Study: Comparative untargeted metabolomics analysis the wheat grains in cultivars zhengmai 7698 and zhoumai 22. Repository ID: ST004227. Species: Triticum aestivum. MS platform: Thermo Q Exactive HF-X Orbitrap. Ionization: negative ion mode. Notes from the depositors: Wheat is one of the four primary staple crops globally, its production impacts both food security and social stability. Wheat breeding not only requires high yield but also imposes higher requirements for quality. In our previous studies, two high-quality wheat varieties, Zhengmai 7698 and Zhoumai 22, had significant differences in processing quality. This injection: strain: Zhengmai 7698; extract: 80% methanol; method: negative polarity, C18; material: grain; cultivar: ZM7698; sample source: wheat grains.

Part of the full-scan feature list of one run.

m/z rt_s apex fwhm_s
297.0471 684 1.6e6 17
819.5040 684 1.5e6 27
854.8310 684 1.3e6 11
718.8564 685 3.9e6 11
409.3688 685 3.6e6 6
788.5902 685 3.6e6 8
786.8441 685 2.5e6 10
793.5473 685 1.1e6 6
839.5534 685 2.3e6 6
309.2800 686 7.8e6 5
144.9983 686 2.5e6 22
312.2909 686 1.6e6 20
377.2675 686 1.6e6 5
650.8688 686 6.2e6 11
443.3533 687 1.9e6 6
628.8741 688 1.5e6 11
848.8148 688 1.4e6 9
624.5214 689 7.3e6 6
1055.6149 689 1.1e6 9
987.6271 689 8.2e6 9
712.8396 689 5.5e6 11
941.6214 689 3.7e6 9
780.8270 689 3.1e6 9
560.8864 689 1.8e6 13
409.3327 689 1.7e6 8
645.8554 689 1.3e6 11
605.4064 692 4.1e6 6
637.5895 692 1.5e6 18
451.3253 692 1.1e6 32
669.4956 692 1.9e6 6
925.5067 692 1.3e6 32
690.8449 692 1.3e6 11
769.5040 692 1.2e6 39
652.5897 692 1.1e6 12
424.9117 693 3.8e6 16
842.7976 693 2.9e6 11
492.8991 693 2.7e6 12
798.6476 693 1.9e6 13
482.8774 693 1.4e6 15
910.7857 693 1.3e6 9
972.7550 693 1.1e6 11
844.6531 693 1.1e6 10
774.8101 694 5.9e6 12
554.8695 694 3.0e6 19
512.8689 694 1.2e6 20
740.8157 694 1.2e6 9
174.9478 694 3.1e6 3
672.8290 695 1.1e6 12
741.5277 696 7.0e6 32
736.4934 696 5.6e6 11
511.3043 696 3.1e6 8
622.8571 696 2.2e6 15
800.5463 696 1.9e6 22
341.3062 696 1.7e6 6
737.8082 696 1.3e6 11
771.8013 696 1.1e6 11
932.5198 696 1.0e6 21
904.7684 696 2.2e6 12
684.8280 696 1.5e6 18
174.9997 697 2.3e6 11
703.8138 697 1.4e6 16
260.9021 697 1.3e6 28
444.8817 698 2.2e6 20
616.8404 698 1.8e6 18
837.7824 698 1.1e6 15
802.7867 698 1.0e6 9
365.3425 698 2.6e6 9
174.9410 698 1.6e6 14
966.7384 698 1.5e6 15
509.8799 699 2.6e6 21
174.9732 699 1.4e6 4
534.4896 699 1.2e6 11
828.5439 699 2.8e6 9
836.7806 700 4.3e6 16
574.8391 700 2.3e6 15
704.7989 700 1.6e6 13
846.5059 700 1.1e6 7
568.8211 700 1.1e6 11
799.7776 700 1.1e6 11
132.9224 701 4.7e6 9
826.5315 701 1.5e6 8
642.8274 701 1.5e6 15
707.8260 701 1.5e6 18
669.8207 701 1.4e6 14
765.7840 701 1.2e6 13
174.9643 701 4.1e6 21
898.7511 701 2.8e6 15
734.7991 701 1.6e6 13
548.8535 701 1.5e6 15
174.9369 701 1.5e6 16
174.9669 702 3.2e6 4
506.8512 702 2.8e6 15
304.9407 702 1.4e6 3
731.7900 702 1.1e6 12
304.9060 702 4.8e6 13
173.9256 702 3.5e6 16
635.8264 702 1.4e6 14
666.8118 702 1.4e6 12
305.0094 702 1.2e6 9
830.7634 703 5.0e6 13
